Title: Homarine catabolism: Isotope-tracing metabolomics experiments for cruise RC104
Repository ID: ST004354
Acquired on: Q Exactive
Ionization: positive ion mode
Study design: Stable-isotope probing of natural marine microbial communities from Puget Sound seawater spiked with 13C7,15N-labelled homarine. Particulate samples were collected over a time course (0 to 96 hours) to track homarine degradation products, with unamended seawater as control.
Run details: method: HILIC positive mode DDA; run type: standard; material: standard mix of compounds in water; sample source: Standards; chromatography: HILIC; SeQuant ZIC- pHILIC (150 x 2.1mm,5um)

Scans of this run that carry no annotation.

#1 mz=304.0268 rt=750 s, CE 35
tall, over 33% | 281.011
medium, 8 to 33% | 304.027, 263.000, 211.989, 200.040, 193.979, 182.030, 156.051, 130.035
short, up to 8% | 299.022, 219.995, 219.010, 216.995, 199.057, 174.061, 172.046, 155.067, 149.029, 147.974, 131.019, 113.060, 111.117

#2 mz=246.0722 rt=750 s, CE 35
tall, over 33% | 200.041, 172.046, 154.035
medium, 8 to 33% | 223.056, 218.051, 182.030, 149.030, 131.019
short, up to 8% | 228.872, 226.960, 200.008, 199.006, 195.061, 177.051, 165.020, 151.142, 58.963, 54.018

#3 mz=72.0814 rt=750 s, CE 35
tall, over 33% | 72.081
medium, 8 to 33% | 55.055
short, up to 8% | 57.058

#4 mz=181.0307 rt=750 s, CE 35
tall, over 33% | 176.025, 158.015, 153.009, 134.999
medium, 8 to 33% | 116.988
short, up to 8% | 181.031

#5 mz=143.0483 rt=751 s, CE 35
tall, over 33% | 137.998, 136.045, 124.028, 120.033, 119.988, 118.968, 102.022, 100.112, 94.116, 75.893, 74.884, 65.069, 60.958, 59.037

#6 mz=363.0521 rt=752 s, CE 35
tall, over 33% | 317.020, 299.009
medium, 8 to 33% | 340.037, 290.972, 289.025, 271.015, 219.061, 217.004
short, up to 8% | 350.032, 348.017, 334.984, 332.023, 322.026, 313.988, 313.955, 308.983, 235.015, 197.823, 122.071, 77.994, 77.962, 59.957

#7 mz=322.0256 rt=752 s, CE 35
tall, over 33% | 317.020, 299.008
medium, 8 to 33% | 294.006, 289.025, 281.012, 275.996, 271.015, 217.004, 214.865, 199.006
short, up to 8% | 322.024, 312.018, 298.975, 293.005, 245.036, 240.020, 235.015, 191.025, 180.996

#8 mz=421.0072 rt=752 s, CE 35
tall, over 33% | 375.010, 339.003
medium, 8 to 33% | 421.006, 415.992, 398.026, 392.987, 374.978, 362.018, 356.999, 349.032, 348.962, 347.016, 330.952, 320.991, 226.975, 220.988, 202.978
short, up to 8% | 322.155, 321.342, 285.075, 63.961, 57.074

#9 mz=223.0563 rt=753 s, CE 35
tall, over 33% | 200.040, 182.030, 154.035
medium, 8 to 33% | 218.051, 177.024, 172.045, 156.051, 131.019, 100.025
short, up to 8% | 223.056, 195.035, 174.061, 159.014, 149.029, 136.024, 133.035, 118.035, 113.009, 82.014

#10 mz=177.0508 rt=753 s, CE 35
tall, over 33% | 172.045, 154.035, 149.030, 131.019
medium, 8 to 33% | 177.051, 149.023
short, up to 8% | 160.080, 118.035, 113.009, 100.025

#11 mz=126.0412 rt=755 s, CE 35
tall, over 33% | 121.036, 121.015, 120.033, 119.036, 103.026, 102.022, 101.026
medium, 8 to 33% | 126.042, 124.041, 102.938, 85.051, 67.027
short, up to 8% | 106.011, 90.932, 52.932

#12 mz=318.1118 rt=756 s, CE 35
tall, over 33% | 313.106, 295.096, 290.090, 248.044
medium, 8 to 33% | 318.112, 288.075, 272.080, 272.044, 270.064, 268.049, 254.033, 230.033, 219.017
short, up to 8% | 293.081, 286.060, 234.028, 219.208, 201.007, 146.066, 128.056

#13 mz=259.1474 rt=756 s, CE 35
tall, over 33% | 241.019, 235.993, 231.035, 217.035, 213.024, 212.976, 195.035, 177.024, 149.030, 131.019
medium, 8 to 33% | 233.051, 217.022, 215.040, 200.040, 151.045, 139.859, 127.848, 122.870, 82.114, 78.002, 51.002
short, up to 8% | 66.925

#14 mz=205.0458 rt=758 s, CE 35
tall, over 33% | 172.046, 154.035, 131.019
medium, 8 to 33% | 200.040, 177.051, 149.030
short, up to 8% | 195.062, 182.030, 136.025, 113.009, 100.025

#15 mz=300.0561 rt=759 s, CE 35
tall, over 33% | 277.040, 259.030, 215.895
medium, 8 to 33% | 300.056, 295.004, 294.983, 282.047, 241.020, 231.035, 215.908, 213.024, 195.035, 177.024, 149.030, 136.062, 131.019
short, up to 8% | 273.791, 268.956, 234.070, 128.170, 74.942, 74.905

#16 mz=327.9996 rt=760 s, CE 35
tall, over 33% | 287.024, 270.721, 260.968, 236.138, 226.962, 225.075, 217.005, 210.924, 209.780, 139.134, 72.102, 64.015, 55.065, 55.041

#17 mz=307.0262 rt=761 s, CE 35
tall, over 33% | 240.020, 235.015, 217.004
medium, 8 to 33% | 263.036, 260.977, 258.031
short, up to 8% | 283.992, 278.987, 226.966, 216.968, 207.003, 206.798, 191.025, 188.992, 137.817, 125.972, 103.017, 64.009, 63.971

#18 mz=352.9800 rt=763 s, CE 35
tall, over 33% | 234.016, 216.005, 214.134, 214.121, 211.000, 192.989
medium, 8 to 33% | 336.326, 306.951, 250.094, 250.045, 239.022, 145.023, 66.013
short, up to 8% | 130.110, 89.102, 86.992

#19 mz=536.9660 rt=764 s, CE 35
tall, over 33% | 356.001, 332.985
medium, 8 to 33% | 378.679, 350.997, 314.975, 310.055, 299.062, 296.684, 283.769, 167.056, 151.986, 151.161, 135.851, 91.129, 87.050, 81.927, 74.966, 70.029, 69.977, 65.883

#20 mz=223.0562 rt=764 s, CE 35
tall, over 33% | 200.040, 154.035
medium, 8 to 33% | 223.056, 218.051, 182.030, 177.025, 172.045, 149.030, 131.019, 100.025
short, up to 8% | 218.005, 200.008, 195.035, 179.066, 177.051, 174.061, 159.014, 156.051, 149.023, 133.035, 118.035

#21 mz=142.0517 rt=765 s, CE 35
tall, over 33% | 136.996
medium, 8 to 33% | 124.999, 119.036, 118.968, 106.049, 96.053

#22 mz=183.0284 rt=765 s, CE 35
tall, over 33% | 178.023, 160.012, 155.007, 136.996
short, up to 8% | 183.028, 166.134, 154.010, 153.009, 136.000, 134.999, 118.986, 110.071

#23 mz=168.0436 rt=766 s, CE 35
tall, over 33% | 163.038, 145.028, 122.012, 120.033, 102.022
medium, 8 to 33% | 168.044, 163.020, 140.022
short, up to 8% | 143.049, 140.028, 140.004, 127.017, 125.038, 119.036, 104.002, 101.026, 100.025, 84.012, 78.022

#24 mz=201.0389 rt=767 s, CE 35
tall, over 33% | 178.023, 160.013, 155.007, 154.969, 136.996, 136.959
medium, 8 to 33% | 201.039, 196.012, 195.988, 183.029, 177.985, 176.026, 172.980, 156.914, 155.000, 153.010, 134.999
short, up to 8% | 116.100, 95.978, 90.049

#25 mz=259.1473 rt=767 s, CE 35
tall, over 33% | 235.992, 218.249, 212.976
medium, 8 to 33% | 217.159, 212.961
short, up to 8% | 232.240, 231.175, 194.951, 116.873, 69.018, 64.939

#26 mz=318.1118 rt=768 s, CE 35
tall, over 33% | 313.106, 295.096, 290.090, 248.044
medium, 8 to 33% | 318.112, 288.075, 272.080, 272.044, 270.064, 268.049, 254.033, 230.033, 219.017, 215.225
short, up to 8% | 301.999, 293.080, 286.059, 277.086, 253.049, 236.023, 201.007, 128.056

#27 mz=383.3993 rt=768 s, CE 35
tall, over 33% | 308.936, 290.924, 266.957, 193.133
medium, 8 to 33% | 360.984, 310.975, 307.938, 248.947, 203.204, 76.954, 64.012

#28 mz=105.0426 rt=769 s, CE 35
tall, over 33% | 59.069

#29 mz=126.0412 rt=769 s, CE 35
tall, over 33% | 121.036, 121.015, 120.033, 119.036, 103.026, 102.022, 101.025
medium, 8 to 33% | 126.042, 120.014, 103.019, 100.025, 84.012
short, up to 8% | 78.057, 63.928

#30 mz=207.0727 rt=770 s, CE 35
tall, over 33% | 143.030
medium, 8 to 33% | 198.970, 184.045, 166.046, 161.041, 161.030, 120.014, 118.035, 100.025
short, up to 8% | 201.799, 140.056, 108.144, 78.040, 72.886, 68.096

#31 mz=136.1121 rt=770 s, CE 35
tall, over 33% | 136.112
short, up to 8% | 121.089

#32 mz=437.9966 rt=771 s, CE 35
tall, over 33% | 274.959
medium, 8 to 33% | 356.023, 323.699, 300.941, 274.995, 251.980, 226.973, 226.765, 200.171, 64.002, 51.020

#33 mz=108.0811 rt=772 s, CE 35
tall, over 33% | 108.081
short, up to 8% | 83.940, 78.080, 67.055, 63.966, 63.961, 51.995

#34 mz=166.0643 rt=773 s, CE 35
tall, over 33% | 143.030, 120.033, 118.035, 102.022, 100.025
medium, 8 to 33% | 161.041, 143.048, 120.014, 102.004, 84.012, 82.014
short, up to 8% | 161.059, 141.051, 138.043, 138.025, 125.038, 125.020, 123.040, 119.036, 101.025, 58.014

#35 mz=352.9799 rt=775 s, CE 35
tall, over 33% | 234.015, 216.005, 211.000, 192.990
medium, 8 to 33% | 330.701, 329.873, 326.888, 274.329, 239.021, 226.968, 226.954, 187.072, 82.056, 64.007, 59.904

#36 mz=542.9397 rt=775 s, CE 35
tall, over 33% | 250.980, 216.137
medium, 8 to 33% | 340.922, 301.978, 291.961, 273.996, 149.166, 68.890, 65.928, 57.061

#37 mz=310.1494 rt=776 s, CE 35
tall, over 33% | 235.017, 217.006, 216.969, 212.001, 193.990, 87.045
medium, 8 to 33% | 282.921, 240.022, 239.987, 226.985, 194.987, 135.839, 122.129, 112.954, 107.846, 68.926, 68.899, 63.951

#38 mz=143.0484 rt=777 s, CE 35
tall, over 33% | 137.998, 120.033, 118.035, 102.022, 100.113, 60.958
medium, 8 to 33% | 136.045

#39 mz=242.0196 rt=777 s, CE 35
tall, over 33% | 237.014, 219.004, 214.193, 213.998, 195.988
medium, 8 to 33% | 242.020, 218.966, 218.004, 212.998, 194.987
short, up to 8% | 236.012, 226.181, 213.978, 210.965, 191.037, 180.175, 172.116, 170.997, 151.984, 151.977, 94.889

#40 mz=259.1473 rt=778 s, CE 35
tall, over 33% | 235.992, 216.762, 212.976
medium, 8 to 33% | 217.158, 212.961
short, up to 8% | 209.968, 191.810, 119.862

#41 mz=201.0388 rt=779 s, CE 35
tall, over 33% | 178.023, 160.012, 155.007, 154.969, 136.996
medium, 8 to 33% | 201.040, 196.012, 195.989, 183.029, 178.004, 177.985, 172.980, 155.000, 153.009, 136.959
short, up to 8% | 176.025, 172.996, 134.999, 134.015, 125.941, 93.039, 68.900

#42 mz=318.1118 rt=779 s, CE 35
tall, over 33% | 313.107, 295.096, 290.091, 248.044
medium, 8 to 33% | 318.112, 288.075, 272.080, 272.044, 270.064, 268.049, 254.033, 230.033, 219.017
short, up to 8% | 301.999, 293.080, 286.060, 277.087, 271.059, 236.023, 201.007, 146.067, 128.056

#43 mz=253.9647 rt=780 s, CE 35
tall, over 33% | 248.947, 230.949, 212.938
medium, 8 to 33% | 253.965
short, up to 8% | 224.810, 191.965, 114.986, 66.016, 65.950

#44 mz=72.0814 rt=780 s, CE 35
tall, over 33% | 72.081
medium, 8 to 33% | 55.055
short, up to 8% | 57.058

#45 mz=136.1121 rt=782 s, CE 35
tall, over 33% | 136.112
short, up to 8% | 121.089

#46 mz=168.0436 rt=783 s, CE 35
tall, over 33% | 163.038, 145.028, 122.012, 120.033, 102.022
medium, 8 to 33% | 168.044, 163.020, 140.022, 84.012
short, up to 8% | 143.048, 140.004, 127.017, 125.038, 119.036, 118.035, 104.001, 101.025, 100.025, 78.023

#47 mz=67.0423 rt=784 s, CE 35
tall, over 33% | 63.471

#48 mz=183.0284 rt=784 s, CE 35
tall, over 33% | 178.023, 160.012, 155.007, 136.996
short, up to 8% | 183.028, 177.026, 154.010, 153.009, 136.000, 134.999, 118.986, 110.072

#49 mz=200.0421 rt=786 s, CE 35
tall, over 33% | 194.987, 177.026, 159.016, 154.010, 136.000
medium, 8 to 33% | 200.043, 176.026, 170.984, 158.015, 153.973, 153.010, 152.974, 150.977, 134.999, 134.964, 132.991, 132.966, 128.062
short, up to 8% | 173.993, 158.979, 134.013, 69.929

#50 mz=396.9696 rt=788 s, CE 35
tall, over 33% | 239.021, 234.016, 216.005, 211.000, 192.990
medium, 8 to 33% | 370.897, 327.371, 277.109, 255.943, 239.137, 227.025, 210.927, 159.949, 121.116

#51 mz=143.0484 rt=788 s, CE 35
tall, over 33% | 137.998, 136.045, 120.033, 120.024, 102.022, 100.113, 60.959
medium, 8 to 33% | 54.006

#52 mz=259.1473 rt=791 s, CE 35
tall, over 33% | 235.992, 216.042, 212.976
medium, 8 to 33% | 253.979, 231.174, 217.159, 216.055, 212.960, 209.968, 194.966, 194.951, 124.989
short, up to 8% | 246.852, 199.147, 186.009, 175.972, 153.040, 142.857, 111.932, 65.946, 53.906

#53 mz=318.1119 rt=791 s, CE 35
tall, over 33% | 313.106, 295.096, 290.090, 248.044
medium, 8 to 33% | 318.112, 288.074, 272.080, 272.044, 270.064, 268.048, 254.033, 230.033, 219.017
short, up to 8% | 293.079, 286.059, 277.086, 253.049, 234.028, 216.017, 201.007, 146.066, 128.055

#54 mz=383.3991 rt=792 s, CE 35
tall, over 33% | 290.925, 266.957, 248.947, 220.076, 193.134
medium, 8 to 33% | 308.935, 301.980, 278.264, 267.957, 189.800, 183.890, 136.011

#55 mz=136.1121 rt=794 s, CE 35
tall, over 33% | 136.112
short, up to 8% | 121.089

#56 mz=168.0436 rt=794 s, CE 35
tall, over 33% | 145.028, 122.012, 120.033, 102.022
medium, 8 to 33% | 168.044, 163.038, 163.020, 143.048, 140.022, 84.012
short, up to 8% | 144.031, 140.004, 127.017, 125.038, 119.036, 118.035, 104.002, 101.026, 100.025, 78.023

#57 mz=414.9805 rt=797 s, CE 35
tall, over 33% | 302.000, 274.246, 274.231, 254.976, 251.981, 216.005, 119.086, 81.887, 75.005, 74.956, 71.893, 69.005
medium, 8 to 33% | 377.871, 316.228, 250.982

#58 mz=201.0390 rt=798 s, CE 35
tall, over 33% | 178.023, 160.012, 155.007, 154.969, 136.996
medium, 8 to 33% | 201.039, 196.012, 195.988, 183.029, 178.004, 177.985, 172.980, 154.999, 153.010, 136.959, 134.999
short, up to 8% | 172.972, 158.015, 134.015, 55.024

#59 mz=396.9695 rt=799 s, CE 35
tall, over 33% | 239.021, 234.016, 216.005, 211.000, 192.989
medium, 8 to 33% | 384.017, 382.333, 370.897, 294.344, 148.186, 78.049, 78.018, 66.914, 66.008, 62.994, 59.998

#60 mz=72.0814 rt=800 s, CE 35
tall, over 33% | 72.081
medium, 8 to 33% | 55.055
short, up to 8% | 57.058

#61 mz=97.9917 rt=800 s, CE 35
tall, over 33% | 56.966

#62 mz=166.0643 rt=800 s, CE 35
tall, over 33% | 143.030, 120.033, 118.035, 102.022, 100.025
medium, 8 to 33% | 161.041, 120.014, 102.004, 84.012, 82.014
short, up to 8% | 161.059, 138.043, 138.025, 125.038, 125.020, 123.041, 101.025, 58.014

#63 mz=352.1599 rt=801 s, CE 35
tall, over 33% | 236.013, 231.044, 218.801, 216.005, 192.990, 103.039
medium, 8 to 33% | 311.932, 288.055, 248.047, 245.884, 228.248, 220.913, 130.064, 126.945, 126.936, 110.903
